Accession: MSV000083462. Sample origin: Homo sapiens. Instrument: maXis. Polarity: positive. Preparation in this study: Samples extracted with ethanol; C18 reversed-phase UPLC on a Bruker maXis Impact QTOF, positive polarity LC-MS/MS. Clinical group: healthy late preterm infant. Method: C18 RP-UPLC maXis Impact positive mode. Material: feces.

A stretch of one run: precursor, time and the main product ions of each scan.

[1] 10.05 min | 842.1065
1. 99.0802/33%
2. 115.0753/42%
3. 117.0910/97%
4. 157.1037/48%
5. 157.1230/56%
6. 175.1330/72%
7. 186.1242/52%
8. 215.1441/28%
9. 233.1761/49%
10. 244.1680/24%
11. 389.2511/75%
12. 447.2932/100%
13. 505.3363/95%
14. 563.3755/67%
15. 564.3767/26%
16. 621.4196/78%
17. 622.4204/44%
18. 679.4583/66%
19. 680.4666/25%
20. 737.5037/67%
21. 738.5069/30%
22. 795.5443/47%

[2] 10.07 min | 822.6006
1. 87.0439/40%
2. 99.0805/34%
3. 101.0953/10%
4. 108.0859/68%
5. 115.0757/68%
6. 117.0908/100%
7. 137.1059/35%
8. 157.1223/54%
9. 158.1258/6%
10. 166.1282/12%
11. 173.1161/7%
12. 175.1331/84%
13. 176.1373/9%
14. 203.1274/7%
15. 233.1751/50%
16. 251.1875/7%
17. 291.2147/14%
18. 309.2283/9%
19. 349.2550/6%
20. 367.2694/9%
21. 417.2419/8%
22. 475.2874/7%

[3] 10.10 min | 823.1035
1. 87.0437/34%
2. 99.0807/33%
3. 101.0949/11%
4. 108.0857/93%
5. 115.0753/66%
6. 116.0793/8%
7. 117.0904/100%
8. 137.1069/34%
9. 157.1222/54%
10. 159.1394/19%
11. 166.1297/21%
12. 175.1335/69%
13. 176.1359/12%
14. 233.1735/45%
15. 234.1828/8%
16. 261.1738/10%
17. 291.2186/14%
18. 309.2257/8%
19. 367.2703/11%
20. 417.2467/12%
21. 425.3175/15%
22. 475.2883/17%

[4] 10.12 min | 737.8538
1. 117.0913/100%
2. 157.1212/47%
3. 175.1329/83%
4. 186.1252/43%
5. 233.1751/51%
6. 313.1984/33%
7. 351.2270/29%
8. 380.2485/42%
9. 389.2506/61%
10. 409.2647/63%
11. 438.2882/55%
12. 438.7899/35%
13. 447.2935/69%
14. 467.3109/54%
15. 467.8124/35%
16. 496.3318/50%
17. 505.3348/65%
18. 525.3521/40%
19. 554.3698/33%
20. 563.3752/53%
21. 621.4182/45%
22. 679.4623/45%

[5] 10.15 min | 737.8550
1. 99.0804/47%
2. 117.0911/100%
3. 157.1028/38%
4. 157.1225/64%
5. 175.1336/80%
6. 233.1758/48%
7. 313.1978/32%
8. 389.2506/72%
9. 409.2682/62%
10. 409.7697/37%
11. 438.2868/78%
12. 438.7908/58%
13. 447.2908/91%
14. 467.3056/53%
15. 496.3317/46%
16. 505.3338/77%
17. 525.3512/51%
18. 554.3749/42%
19. 563.3796/60%
20. 583.3928/32%
21. 621.4175/42%
22. 679.4606/47%

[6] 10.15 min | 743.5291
1. 117.0899/47%
2. 157.1039/32%
3. 157.1228/59%
4. 175.1332/100%
5. 186.1248/41%
6. 233.1753/62%
7. 380.2470/45%
8. 389.2492/58%
9. 409.2689/59%
10. 409.7724/37%
11. 438.2894/58%
12. 447.2935/69%
13. 467.3105/84%
14. 467.8113/49%
15. 496.3317/56%
16. 505.3358/59%
17. 525.3555/46%
18. 554.3740/31%
19. 563.3764/45%
20. 621.4167/57%
21. 679.4623/63%
22. 737.5010/74%

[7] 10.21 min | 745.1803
1. 117.0910/10%
2. 175.1327/12%
3. 186.1243/6%
4. 233.1759/7%
5. 380.2461/8%
6. 389.2499/9%
7. 409.2672/11%
8. 438.2869/13%
9. 438.7925/6%
10. 447.2930/13%
11. 467.3111/11%
12. 467.8116/6%
13. 496.3311/8%
14. 505.3384/9%
15. 525.3507/6%
16. 554.3698/6%
17. 563.3752/6%
18. 583.3897/6%
19. 621.4125/8%
20. 679.4564/8%
21. 737.5066/9%
22. 745.1819/100%

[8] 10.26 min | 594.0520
1. 174.0726/51%
2. 175.0716/18%
3. 203.0925/23%
4. 207.0168/22%
5. 209.0316/32%
6. 232.1140/31%
7. 233.1147/18%
8. 247.0457/19%
9. 247.2407/23%
10. 249.0632/40%
11. 251.0610/19%
12. 261.1358/25%
13. 307.1058/38%
14. 365.1476/27%
15. 423.1913/21%
16. 505.3364/30%
17. 539.2720/25%
18. 563.3773/31%
19. 590.4011/27%
20. 590.7350/100%
21. 591.0691/61%
22. 591.4081/35%

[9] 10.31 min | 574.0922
1. 87.0437/34%
2. 99.0802/25%
3. 108.0850/62%
4. 115.0743/23%
5. 117.0914/74%
6. 137.1071/26%
7. 157.1219/48%
8. 166.1302/14%
9. 175.1320/55%
10. 233.1741/29%
11. 313.1987/11%
12. 331.2119/20%
13. 389.2513/34%
14. 411.3632/100%
15. 412.3667/37%
16. 413.3741/16%
17. 429.2786/16%
18. 447.2922/48%
19. 448.3005/18%
20. 487.3240/10%
21. 505.3356/32%
22. 563.3780/27%

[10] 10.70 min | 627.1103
1. 99.0786/19%
2. 117.0910/40%
3. 155.0792/30%
4. 174.0725/57%
5. 175.0704/19%
6. 175.1328/17%
7. 203.0929/52%
8. 204.0919/16%
9. 232.1136/71%
10. 233.1120/22%
11. 249.0639/40%
12. 261.1342/30%
13. 389.2509/25%
14. 409.2701/25%
15. 438.2872/13%
16. 447.2962/28%
17. 505.3344/29%
18. 563.3802/16%
19. 597.3134/16%
20. 621.4152/19%
21. 624.0325/100%
22. 625.0414/15%

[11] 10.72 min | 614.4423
1. 79.0650/15%
2. 87.0438/54%
3. 99.0798/39%
4. 108.0857/100%
5. 115.0754/65%
6. 117.0906/78%
7. 137.1069/37%
8. 157.1230/60%
9. 166.1296/15%
10. 175.1334/69%
11. 186.1266/16%
12. 195.1484/14%
13. 233.1736/42%
14. 291.2168/13%
15. 313.1994/13%
16. 331.2109/14%
17. 389.2523/50%
18. 390.2551/13%
19. 447.2920/44%
20. 448.2961/12%
21. 505.3383/39%
22. 563.3754/31%

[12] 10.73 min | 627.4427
1. 117.0903/34%
2. 155.0785/50%
3. 174.0708/64%
4. 175.0704/25%
5. 175.1339/27%
6. 203.0936/100%
7. 204.0895/25%
8. 232.1143/94%
9. 233.1116/31%
10. 249.0629/29%
11. 251.0582/22%
12. 261.1353/42%
13. 262.1324/21%
14. 290.1558/27%
15. 365.1475/22%
16. 380.2465/21%
17. 389.2510/37%
18. 447.2925/48%
19. 505.3338/39%
20. 539.2661/22%
21. 563.3734/41%
22. 624.0334/83%

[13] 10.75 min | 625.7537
1. 117.0899/4%
2. 155.0789/4%
3. 174.0717/7%
4. 175.0715/4%
5. 203.0923/8%
6. 232.1140/6%
7. 233.1145/4%
8. 261.1350/6%
9. 389.2510/4%
10. 409.2663/3%
11. 447.2917/4%
12. 475.9918/4%
13. 477.9909/7%
14. 505.3353/4%
15. 540.0074/14%
16. 541.0099/7%
17. 558.0142/4%
18. 563.3749/4%
19. 621.4194/5%
20. 622.0280/78%
21. 623.0309/100%
22. 624.0335/16%

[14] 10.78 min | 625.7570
1. 117.0906/3%
2. 155.0787/5%
3. 174.0719/5%
4. 175.1329/3%
5. 203.0941/5%
6. 232.1147/8%
7. 249.0615/3%
8. 261.1347/3%
9. 331.9550/3%
10. 389.2475/3%
11. 393.9705/4%
12. 413.9767/3%
13. 447.2920/4%
14. 455.9896/3%
15. 475.9944/4%
16. 477.9892/9%
17. 540.0034/14%
18. 541.0101/9%
19. 558.0173/6%
20. 622.0289/79%
21. 623.0324/100%
22. 624.0330/17%

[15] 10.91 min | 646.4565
1. 117.0906/82%
2. 155.0791/87%
3. 174.0717/82%
4. 203.0927/100%
5. 204.0901/34%
6. 232.1142/81%
7. 233.1756/37%
8. 249.0628/52%
9. 261.1339/51%
10. 290.1559/31%
11. 380.2455/34%
12. 387.2370/35%
13. 389.2520/44%
14. 409.2671/47%
15. 438.2906/39%
16. 447.2936/67%
17. 467.3073/37%
18. 496.3345/41%
19. 505.3333/65%
20. 539.2774/31%
21. 563.3750/62%
22. 621.4207/66%

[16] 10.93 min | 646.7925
1. 117.0907/94%
2. 155.0791/59%
3. 174.0719/95%
4. 175.0707/37%
5. 175.1315/31%
6. 203.0931/81%
7. 232.1140/72%
8. 233.1126/40%
9. 249.0634/44%
10. 261.1363/65%
11. 337.1050/48%
12. 389.2540/70%
13. 409.2677/54%
14. 438.2898/44%
15. 447.2934/100%
16. 467.3096/41%
17. 505.3348/75%
18. 506.3411/31%
19. 539.2740/38%
20. 563.3778/54%
21. 597.3108/34%
22. 621.4183/50%

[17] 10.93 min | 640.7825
1. 117.0911/62%
2. 157.1044/35%
3. 157.1204/30%
4. 174.0715/40%
5. 175.1337/61%
6. 186.1249/33%
7. 233.1754/31%
8. 313.1983/26%
9. 351.2263/39%
10. 380.2490/49%
11. 389.2530/61%
12. 409.2689/63%
13. 409.7711/32%
14. 438.2886/78%
15. 438.7938/27%
16. 447.2928/100%
17. 467.3108/51%
18. 496.3288/37%
19. 505.3341/69%
20. 525.3509/25%
21. 563.3771/55%
22. 621.4190/44%

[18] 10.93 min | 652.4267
1. 155.0784/39%
2. 174.0723/52%
3. 203.0940/53%
4. 209.0296/24%
5. 232.1140/49%
6. 247.0491/31%
7. 249.0625/34%
8. 251.0599/25%
9. 261.1372/32%
10. 307.1065/32%
11. 337.1050/100%
12. 365.1468/29%
13. 423.1873/27%
14. 481.2325/27%
15. 505.3324/35%
16. 539.2739/24%
17. 563.3748/25%
18. 597.3168/26%
19. 621.4204/33%
20. 648.7770/59%
21. 649.1149/99%
22. 649.4523/47%

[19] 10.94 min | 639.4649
1. 117.0908/73%
2. 157.1243/30%
3. 175.1335/76%
4. 233.1747/42%
5. 331.2101/23%
6. 351.2255/34%
7. 371.2408/28%
8. 380.2471/59%
9. 380.7491/30%
10. 389.2513/79%
11. 409.2666/85%
12. 429.2810/24%
13. 438.2900/80%
14. 438.7915/35%
15. 447.2954/100%
16. 448.2932/29%
17. 467.3107/47%
18. 496.3296/39%
19. 505.3328/66%
20. 525.3541/33%
21. 563.3767/47%
22. 621.4189/43%

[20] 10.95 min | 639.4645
1. 99.0801/26%
2. 117.0917/80%
3. 157.1223/30%
4. 175.1335/55%
5. 186.1241/43%
6. 233.1752/43%
7. 313.2025/29%
8. 371.2397/34%
9. 380.2466/49%
10. 389.2499/86%
11. 409.2669/82%
12. 409.7697/30%
13. 438.2906/56%
14. 438.7932/36%
15. 447.2935/100%
16. 467.3107/56%
17. 467.8100/30%
18. 496.3317/44%
19. 505.3357/86%
20. 525.3486/27%
21. 563.3771/56%
22. 621.4180/51%

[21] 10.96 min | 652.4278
1. 155.0800/29%
2. 174.0715/60%
3. 175.0692/26%
4. 203.0942/44%
5. 209.0314/27%
6. 232.1143/39%
7. 247.0489/26%
8. 249.0624/42%
9. 261.1353/36%
10. 307.1018/35%
11. 337.1047/88%
12. 338.1087/24%
13. 365.1494/32%
14. 423.1892/33%
15. 447.2909/28%
16. 505.3346/33%
17. 539.2724/22%
18. 563.3794/39%
19. 621.4207/30%
20. 648.7797/76%
21. 649.1129/100%
22. 649.4460/40%

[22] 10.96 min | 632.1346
1. 87.0440/42%
2. 99.0809/42%
3. 108.0856/86%
4. 115.0754/48%
5. 117.0913/100%
6. 137.1072/33%
7. 157.1223/56%
8. 166.1276/34%
9. 175.1344/59%
10. 195.1489/15%
11. 215.1628/13%
12. 233.1756/33%
13. 291.2173/13%
14. 331.2099/16%
15. 389.2491/34%
16. 447.2909/47%
17. 448.2982/16%
18. 487.3252/14%
19. 505.3329/34%
20. 506.3469/14%
21. 563.3749/31%
22. 621.4214/30%

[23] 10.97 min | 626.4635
1. 79.0649/2%
2. 87.0442/9%
3. 99.0809/7%
4. 101.0966/3%
5. 108.0864/2%
6. 115.0741/5%
7. 117.0911/19%
8. 118.0903/2%
9. 157.1214/3%
10. 159.1382/2%
11. 175.1339/9%
12. 233.1761/5%
13. 456.9886/2%
14. 477.9895/3%
15. 478.9892/2%
16. 540.0125/4%
17. 541.0077/7%
18. 559.0111/3%
19. 622.0259/4%
20. 622.8946/3%
21. 623.0326/100%
22. 624.0357/25%

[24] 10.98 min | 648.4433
1. 117.0918/10%
2. 155.0787/7%
3. 174.0724/12%
4. 175.0708/8%
5. 186.1236/5%
6. 203.0927/13%
7. 204.0924/7%
8. 232.1141/13%
9. 249.0641/10%
10. 261.1347/10%
11. 337.1045/11%
12. 365.1458/5%
13. 380.2467/5%
14. 389.2506/11%
15. 409.2676/6%
16. 438.2899/6%
17. 447.2935/9%
18. 467.3117/7%
19. 505.3344/10%
20. 563.3774/10%
21. 621.4183/9%
22. 648.4438/100%

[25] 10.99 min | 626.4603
1. 87.0435/7%
2. 99.0809/4%
3. 101.0965/3%
4. 108.0858/6%
5. 115.0753/8%
6. 117.0907/16%
7. 157.1221/6%
8. 173.1176/2%
9. 175.1342/13%
10. 233.1758/6%
11. 291.2183/2%
12. 476.9994/2%
13. 478.9920/4%
14. 540.0042/3%
15. 541.0101/9%
16. 542.0118/2%
17. 559.0200/5%
18. 560.0250/3%
19. 622.0248/3%
20. 622.9136/2%
21. 623.0319/100%
22. 624.0312/27%

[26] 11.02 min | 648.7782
1. 117.0915/14%
2. 174.0732/24%
3. 175.0712/11%
4. 175.1321/12%
5. 203.0945/20%
6. 204.0914/16%
7. 232.1136/20%
8. 233.1123/12%
9. 249.0650/13%
10. 261.1353/12%
11. 262.1331/11%
12. 307.1043/12%
13. 313.1985/14%
14. 337.1050/37%
15. 380.2452/10%
16. 389.2503/22%
17. 447.2956/23%
18. 467.3142/15%
19. 505.3369/22%
20. 563.3769/22%
21. 621.4199/22%
22. 648.7784/100%

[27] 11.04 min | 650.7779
1. 99.0810/4%
2. 174.0709/7%
3. 175.0701/6%
4. 203.0935/4%
5. 232.1131/5%
6. 247.0480/5%
7. 249.0602/8%
8. 261.1346/7%
9. 307.1071/5%
10. 337.1055/28%
11. 365.1486/5%
12. 423.1902/5%
13. 447.2900/5%
14. 505.3341/7%
15. 539.2766/6%
16. 563.3775/6%
17. 597.3107/4%
18. 621.4197/6%
19. 648.1102/82%
20. 648.4438/100%
21. 648.7787/61%
22. 649.1117/24%

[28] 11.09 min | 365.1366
1. 243.1002/8%
2. 365.1376/100%

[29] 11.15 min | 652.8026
1. 87.0433/13%
2. 99.0805/9%
3. 108.0849/30%
4. 115.0755/17%
5. 117.0895/28%
6. 137.1066/12%
7. 157.1039/7%
8. 157.1223/12%
9. 166.1288/17%
10. 174.0718/6%
11. 175.1331/33%
12. 186.1230/9%
13. 195.1504/7%
14. 203.0945/7%
15. 233.1792/12%
16. 337.1048/100%
17. 338.1053/17%
18. 389.2523/9%
19. 447.2974/11%
20. 505.3338/20%
21. 563.3715/14%
22. 621.4235/11%

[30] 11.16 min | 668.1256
1. 99.0798/12%
2. 117.0906/9%
3. 174.0720/14%
4. 175.1306/9%
5. 203.0948/17%
6. 204.0905/12%
7. 232.1138/16%
8. 249.0607/11%
9. 261.1370/11%
10. 380.2508/13%
11. 389.2504/22%
12. 409.2708/12%
13. 438.2877/19%
14. 438.7893/9%
15. 447.2952/18%
16. 467.3114/13%
17. 496.3302/15%
18. 505.3279/17%
19. 525.3518/12%
20. 563.3736/14%
21. 621.4180/17%
22. 668.1261/100%
